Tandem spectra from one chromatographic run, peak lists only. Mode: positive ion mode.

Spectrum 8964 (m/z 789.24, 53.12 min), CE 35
669.19	308
743.22	182
752.08	144
771.71	999

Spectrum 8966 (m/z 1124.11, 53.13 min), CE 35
1046.00	436
1106.63	999

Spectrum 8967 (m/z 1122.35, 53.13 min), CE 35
556.02	401
666.06	752
746.23	509
751.62	142
858.48	617
903.45	169
936.11	267
990.08	999
991.38	509
1121.99	227

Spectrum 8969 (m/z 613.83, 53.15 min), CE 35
422.24	351
465.01	139
576.81	317
595.82	999

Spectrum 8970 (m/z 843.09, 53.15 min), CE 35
597.31	448
706.14	925
739.18	999
806.67	304

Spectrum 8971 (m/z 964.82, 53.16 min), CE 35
548.45	795
946.86	999

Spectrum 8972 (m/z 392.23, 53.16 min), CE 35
139.05	297
142.95	307
145.00	648
149.04	993
150.03	893
163.28	246
165.11	199
167.02	705
168.09	606
255.18	348
260.94	385
279.02	396
280.07	549
343.31	360
356.63	415
373.81	600
374.58	999
375.27	408

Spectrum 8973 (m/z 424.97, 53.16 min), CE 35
205.16	378
220.32	392
353.47	298
355.35	359
365.09	967
379.04	462
407.61	999

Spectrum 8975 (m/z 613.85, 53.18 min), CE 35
341.41	230
346.69	440
485.68	540
490.32	232
518.38	572
535.50	999
568.13	590
602.59	179

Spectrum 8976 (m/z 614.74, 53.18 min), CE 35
471.30	239
557.08	999
569.30	434
579.47	686
598.28	212

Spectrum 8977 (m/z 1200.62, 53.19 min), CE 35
999.40	875
1142.99	999
1169.65	241

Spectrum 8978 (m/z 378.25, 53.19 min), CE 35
121.12	153
123.35	94
144.77	175
184.85	85
191.01	173
195.92	229
289.05	975
300.94	100
314.35	44
315.31	126
325.01	411
329.44	85
331.90	221
343.37	51
360.39	425
361.15	999

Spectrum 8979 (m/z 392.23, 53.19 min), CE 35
149.92	999
162.87	310
165.08	637
166.83	161
179.11	578
220.90	125
258.24	327
260.76	519
261.63	193
279.45	707
280.11	208
328.91	244
357.18	412
374.33	386

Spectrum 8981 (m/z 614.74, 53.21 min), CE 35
189.77	530
312.76	300
451.34	266
508.33	999
601.12	348
614.81	510

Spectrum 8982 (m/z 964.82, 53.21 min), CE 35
821.75	999

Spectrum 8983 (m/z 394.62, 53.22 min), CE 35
141.16	98
147.19	190
153.00	142
209.16	585
317.31	116
330.61	50
331.48	42
334.40	188
340.88	556
353.14	595
359.44	339
363.26	135
365.10	76
376.32	311
377.22	999
386.02	107

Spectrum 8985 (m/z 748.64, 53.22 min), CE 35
307.09	545
447.51	280
455.41	999
730.09	451

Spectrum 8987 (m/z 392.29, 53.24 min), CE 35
127.19	348
134.49	132
148.96	836
149.84	130
166.71	256
253.28	140
260.76	230
262.03	373
277.60	130
278.90	293
280.02	999
305.23	156
320.12	130
329.22	130
333.01	166
350.86	130
356.82	345
374.78	991

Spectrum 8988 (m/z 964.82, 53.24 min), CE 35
277.39	108
551.90	999
631.95	536

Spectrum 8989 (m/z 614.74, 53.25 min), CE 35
399.33	297
517.15	712
585.94	277
597.26	516
605.39	999
612.69	195

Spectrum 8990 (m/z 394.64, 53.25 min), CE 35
142.88	345
272.20	999
281.18	419
344.79	731
348.99	894
353.17	713
376.27	743
377.38	411
385.63	434

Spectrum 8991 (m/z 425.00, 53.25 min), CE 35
187.19	860
233.42	472
235.35	218
267.35	266
277.23	218
311.39	265
321.53	346
335.07	394
338.01	201
352.55	163
362.27	304
380.88	268
387.22	240
389.27	214
406.47	175
407.31	999
416.54	435
424.89	317

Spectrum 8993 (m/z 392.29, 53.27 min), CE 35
130.64	188
138.97	209
149.17	999
150.17	382
166.93	985
238.83	249
260.73	616
261.72	233
279.01	805
279.96	640
311.05	281
338.81	193
346.34	322
348.25	193
350.65	390
356.29	279
373.68	158
374.42	654

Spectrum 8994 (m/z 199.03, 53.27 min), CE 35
69.24	237
80.65	80
83.22	101
85.87	89
97.49	163
107.03	52
124.97	105
126.02	68
135.14	195
138.17	69
139.18	241
152.82	144
157.89	580
163.18	273
165.23	47
168.94	133
180.93	999
181.53	336

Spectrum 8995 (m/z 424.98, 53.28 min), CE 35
208.96	208
223.10	306
243.33	236
257.00	999
267.30	310
281.64	331
321.02	628
338.18	189
351.86	462
370.89	258
379.09	780
381.36	274
389.44	169
407.58	448

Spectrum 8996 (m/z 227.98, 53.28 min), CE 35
181.94	39
185.01	45
186.97	999
207.92	50
209.20	61
218.67	30

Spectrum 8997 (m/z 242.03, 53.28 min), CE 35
108.91	119
182.29	41
200.92	999
206.96	71
210.14	107
223.08	251
224.44	64
232.26	227

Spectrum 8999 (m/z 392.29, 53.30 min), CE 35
145.08	236
147.06	260
148.99	618
149.91	403
166.46	813
167.34	999
177.16	370
202.10	451
213.15	365
228.27	252
261.59	530
280.04	692
303.31	263
329.31	319
343.22	262
357.02	577
374.31	371
375.42	231

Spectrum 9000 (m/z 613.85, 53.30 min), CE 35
529.48	786
595.87	999

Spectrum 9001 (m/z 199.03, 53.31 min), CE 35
67.12	199
71.86	61
81.09	97
82.87	107
83.77	150
92.91	253
94.87	188
96.92	127
97.99	55
99.03	244
110.68	149
120.90	166
124.74	100
143.30	90
157.99	758
163.04	387
170.93	69
181.00	999

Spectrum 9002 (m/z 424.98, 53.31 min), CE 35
132.72	150
184.06	885
244.19	593
331.29	363
337.25	734
365.32	540
373.08	220
375.12	516
380.51	488
397.36	436
406.05	928
407.45	999

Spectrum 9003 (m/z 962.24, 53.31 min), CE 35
750.97	622
796.57	507
836.38	999
915.49	702

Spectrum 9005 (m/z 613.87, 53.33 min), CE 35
225.17	858
314.50	999
375.88	720
598.47	264

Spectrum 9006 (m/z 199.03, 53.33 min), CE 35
68.97	76
78.91	181
84.85	199
93.05	99
94.96	137
96.98	195
98.83	111
106.83	67
109.12	165
110.93	232
116.42	83
121.07	119
129.20	210
158.01	999
163.11	81
167.03	114
170.97	67
180.86	888

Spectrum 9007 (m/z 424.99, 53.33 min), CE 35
127.38	315
144.74	109
235.01	408
245.32	128
299.98	358
331.50	328
353.50	467
364.36	160
366.39	999
369.43	112
374.87	259
381.19	240
389.43	609
392.90	208
402.72	957
406.07	585
407.30	755
415.09	468

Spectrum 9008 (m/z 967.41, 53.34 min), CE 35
314.09	118
596.72	117
825.74	145
938.40	999

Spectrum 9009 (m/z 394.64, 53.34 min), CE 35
149.08	162
247.34	540
293.22	203
359.05	999
377.26	798
378.25	329

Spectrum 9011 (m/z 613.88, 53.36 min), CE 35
243.97	999
373.87	137
411.50	191
509.49	96
557.27	788
569.83	296
577.14	381
586.66	138
596.31	408

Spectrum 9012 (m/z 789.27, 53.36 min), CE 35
315.85	247
624.78	999
724.06	524

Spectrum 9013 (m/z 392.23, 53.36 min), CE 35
138.86	316
147.06	626
149.43	893
187.01	169
258.90	386
279.85	999
300.48	238
325.26	243
329.26	203
339.29	273
356.99	988
361.18	435
374.49	767
375.25	753
392.27	846

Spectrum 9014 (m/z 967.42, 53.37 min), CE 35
945.72	999

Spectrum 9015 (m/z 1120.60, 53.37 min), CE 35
313.08	999
522.60	775

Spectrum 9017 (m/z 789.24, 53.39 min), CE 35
604.15	845
700.70	999
727.14	568
769.23	805

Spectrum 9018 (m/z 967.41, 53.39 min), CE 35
261.30	369
675.66	999
946.89	727

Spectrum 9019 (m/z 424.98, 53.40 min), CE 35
202.78	259
215.17	449
307.15	989
349.83	635
383.06	829
407.24	999

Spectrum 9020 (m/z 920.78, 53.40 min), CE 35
513.41	801
901.36	212
907.37	999
921.04	248

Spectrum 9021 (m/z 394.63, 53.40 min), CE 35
231.05	182
248.17	428
311.34	298
348.44	541
349.39	999
376.14	255
377.14	397

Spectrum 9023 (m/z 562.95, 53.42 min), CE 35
544.91	999

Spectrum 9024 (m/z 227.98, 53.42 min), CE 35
95.06	124
132.71	56
153.26	43
155.87	33
159.14	56
167.16	36
182.35	93
186.94	999
193.05	66
208.94	80
209.71	94
210.33	58
218.98	73

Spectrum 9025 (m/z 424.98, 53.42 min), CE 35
143.40	896
149.99	598
185.50	611
207.43	832
290.93	437
313.14	767
338.05	536
361.21	274
363.39	855
379.19	737
404.03	999

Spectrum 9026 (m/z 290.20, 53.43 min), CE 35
212.79	272
219.39	403
226.75	679
241.27	521
254.80	999
272.08	249
272.96	955

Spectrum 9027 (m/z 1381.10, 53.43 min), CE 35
1074.62	999

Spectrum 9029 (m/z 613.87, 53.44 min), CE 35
368.86	100
409.29	492
412.60	517
510.48	195
513.83	999
521.98	197
577.37	458
596.21	594

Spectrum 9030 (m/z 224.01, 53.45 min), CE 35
77.45	40
123.85	51
177.98	26
182.94	999
207.08	103

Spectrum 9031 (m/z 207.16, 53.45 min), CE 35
133.01	661
135.07	103
144.87	611
150.95	999
161.11	529
165.77	110
178.83	111
184.19	309
188.95	523

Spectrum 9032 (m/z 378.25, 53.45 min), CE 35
114.46	103
145.00	234
153.08	385
156.91	53
172.84	82
195.23	96
216.69	87
255.06	143
273.18	114
289.29	112
315.27	174
328.94	212
353.00	107
361.12	999

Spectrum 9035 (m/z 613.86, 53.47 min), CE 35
347.68	119
436.12	135
457.51	165
577.13	115
592.52	999
595.34	211
600.69	236

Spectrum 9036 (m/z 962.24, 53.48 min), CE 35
437.38	388
834.99	999
878.63	857
895.65	346

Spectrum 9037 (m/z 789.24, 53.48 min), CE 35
417.80	421
461.45	713
525.37	724
603.64	999
604.55	350

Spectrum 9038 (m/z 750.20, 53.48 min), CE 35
352.80	281
587.31	343
599.64	999

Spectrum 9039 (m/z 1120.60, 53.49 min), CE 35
728.72	69
745.88	227
855.95	152
990.15	999
1013.86	157
1066.38	186

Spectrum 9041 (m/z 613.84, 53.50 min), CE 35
218.82	361
295.11	123
396.50	82
521.67	237
546.28	118
568.42	999
590.90	487
596.35	228

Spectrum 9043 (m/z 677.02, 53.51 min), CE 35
260.34	567
325.33	222
380.02	401
632.82	999

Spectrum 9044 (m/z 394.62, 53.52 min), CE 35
197.21	167
209.00	281
227.35	365
236.97	218
255.00	270
258.31	204
265.19	318
293.20	134
307.36	341
337.39	122
341.47	99
354.18	145
358.78	970
376.73	999
377.44	104

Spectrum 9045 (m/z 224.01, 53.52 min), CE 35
164.18	58
182.80	999
196.03	27
200.95	47
206.45	43
207.11	414
208.15	33

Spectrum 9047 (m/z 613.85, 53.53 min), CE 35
503.53	446
528.51	358
573.77	999

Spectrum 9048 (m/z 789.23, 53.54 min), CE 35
603.39	869
714.80	999
771.28	664

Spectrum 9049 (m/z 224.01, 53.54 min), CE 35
114.71	21
181.70	90
182.87	999
195.74	28
200.65	42
206.23	56
207.13	383

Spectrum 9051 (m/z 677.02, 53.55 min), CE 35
206.24	530
344.66	235
651.58	999
672.41	369

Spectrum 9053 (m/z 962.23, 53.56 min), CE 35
475.15	255
756.45	162
801.25	181
914.94	408
920.62	999
944.94	181

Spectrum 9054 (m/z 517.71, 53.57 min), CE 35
213.29	509
343.22	192
476.20	235
488.92	999
499.22	347
501.40	992

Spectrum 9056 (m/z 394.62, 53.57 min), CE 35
173.05	187
175.27	77
182.95	66
189.50	454
191.91	126
219.37	190
247.17	69
250.83	67
255.09	324
306.23	240
307.35	294
312.99	111
323.36	185
335.21	179
341.21	559
351.13	129
359.16	166
377.37	999

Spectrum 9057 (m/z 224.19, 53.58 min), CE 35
114.12	49
177.50	21
182.94	999
193.31	25
200.80	61
206.05	35
207.10	482
224.37	40

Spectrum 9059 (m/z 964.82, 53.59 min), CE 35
290.90	872
638.22	999
640.36	601
890.99	605

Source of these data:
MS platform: LTQ-FT (Thermo Fisher Scientific)
Sample: blank or medium control
Dataset: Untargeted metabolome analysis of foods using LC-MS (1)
